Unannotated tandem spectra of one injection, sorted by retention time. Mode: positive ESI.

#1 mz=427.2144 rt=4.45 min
114.9976 (110), 167.8043 (121), 174.0701 (195), 213.0898 (178), 241.0891 (999), 242.0880 (291), 243.0879 (138), 245.0063 (119), 245.0811 (138), 255.1043 (147), 266.1159 (124), 269.0982 (104), 270.1263 (130), 283.0909 (381), 284.0882 (119), 284.1486 (119), 311.1126 (130), 340.1541 (260)

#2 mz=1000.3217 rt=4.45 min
295.1193 (216), 305.0902 (176), 340.2093 (236), 450.9655 (176), 469.1072 (266), 469.1746 (999), 470.1775 (522), 471.1786 (196), 484.9120 (186), 548.1597 (221), 591.0023 (166), 630.1091 (186), 643.0597 (181), 656.0553 (166), 686.1278 (166), 739.9768 (271), 824.9756 (211), 920.9917 (166)

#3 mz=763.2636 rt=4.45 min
175.1036 (171), 217.0279 (179), 280.2502 (199), 393.6990 (147), 400.8394 (175), 433.5294 (187), 464.8793 (163), 465.4460 (179), 469.1770 (999), 470.1789 (561), 471.1823 (179), 502.9004 (143), 553.6024 (223), 576.9440 (171), 718.3403 (175), 734.0657 (163), 746.3079 (167), 761.2148 (139)

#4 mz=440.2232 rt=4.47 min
101.9482 (166), 175.0534 (170), 204.0822 (192), 219.0614 (163), 254.0894 (344), 276.0873 (185), 304.1305 (429), 311.1425 (204), 318.8768 (170), 323.9973 (192), 324.1376 (166), 347.1642 (166), 347.6642 (322), 353.1689 (999), 353.6613 (507), 354.6655 (170), 396.7017 (174), 397.1954 (174)

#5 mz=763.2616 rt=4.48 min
159.0975 (369), 288.1683 (284), 290.1143 (353), 350.9346 (330), 366.1897 (323), 424.1281 (369), 430.9966 (346), 445.1219 (269), 451.1933 (315), 469.1765 (999), 470.1786 (292), 537.4208 (430), 546.1951 (315), 589.7783 (269), 626.8953 (315), 642.0854 (315), 701.7193 (315), 744.0803 (361)

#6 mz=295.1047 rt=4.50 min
109.0700 (251), 137.0237 (217), 144.9612 (177), 146.0253 (999), 147.0390 (211), 160.1336 (291), 173.0632 (171), 181.0823 (223), 210.1258 (223), 211.7533 (91), 234.9647 (245), 236.0735 (63), 238.0009 (223), 267.0225 (223), 277.0905 (257), 277.2131 (154), 279.1019 (91), 287.0244 (228)

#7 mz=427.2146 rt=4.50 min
120.0419 (420), 131.0013 (391), 145.1316 (391), 176.0847 (369), 213.0876 (673), 214.0912 (398), 215.1146 (384), 241.0897 (963), 242.0910 (384), 243.1221 (369), 255.0483 (333), 255.1066 (420), 259.0818 (369), 270.1310 (680), 282.1080 (442), 283.0884 (463), 340.1559 (999), 341.1552 (847)

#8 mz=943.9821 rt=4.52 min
156.9486 (440), 211.0792 (356), 266.1649 (356), 278.0624 (440), 280.1339 (364), 283.1011 (322), 286.0881 (322), 305.1636 (415), 337.1184 (322), 383.8301 (313), 444.0820 (398), 458.0051 (432), 483.1902 (999), 485.2274 (313), 555.9000 (347), 599.1888 (322), 630.1649 (339), 690.1540 (457)

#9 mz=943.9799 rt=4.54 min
154.0918 (642), 286.1385 (560), 286.9100 (459), 321.2131 (296), 459.1600 (255), 463.2038 (449), 470.1945 (449), 483.2090 (398), 541.7722 (357), 585.7503 (275), 595.9678 (387), 599.7783 (387), 601.4025 (326), 636.7920 (408), 675.5654 (510), 728.9847 (316), 736.0575 (571), 943.9894 (999)

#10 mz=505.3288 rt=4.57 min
163.0788 (106), 185.0111 (77), 195.9593 (85), 204.8966 (92), 232.9621 (121), 241.9135 (97), 249.1047 (116), 284.1489 (80), 301.1299 (99), 309.1960 (99), 312.1006 (114), 437.1843 (90), 455.8650 (97), 459.1174 (75), 472.2728 (97), 484.1107 (123), 503.3116 (80), 505.3319 (999)

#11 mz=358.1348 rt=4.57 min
112.8500 (335), 131.0880 (295), 143.0768 (302), 153.0780 (288), 160.0703 (275), 167.0782 (342), 174.0925 (483), 175.0932 (315), 183.9568 (268), 186.1716 (261), 200.0594 (342), 213.1053 (302), 215.1160 (503), 241.0896 (335), 255.1057 (329), 269.0868 (295), 284.1415 (999), 285.1476 (295)

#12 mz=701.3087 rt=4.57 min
175.9713 (95), 232.1301 (77), 249.1612 (79), 252.3033 (69), 258.0995 (81), 261.1093 (77), 292.0027 (75), 321.1275 (91), 398.1268 (73), 448.1790 (91), 451.9554 (69), 463.1942 (999), 464.1961 (440), 464.2663 (77), 522.1489 (79), 543.1397 (87), 571.8312 (79), 623.1794 (71)

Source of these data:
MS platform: maXis
Preparation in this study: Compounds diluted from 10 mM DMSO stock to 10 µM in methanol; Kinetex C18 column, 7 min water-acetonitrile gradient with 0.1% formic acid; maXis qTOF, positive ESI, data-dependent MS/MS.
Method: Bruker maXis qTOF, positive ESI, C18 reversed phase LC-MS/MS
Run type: standard
Material: natural product library compound MLS000876987
Project: NIH Natural Products Library
MassIVE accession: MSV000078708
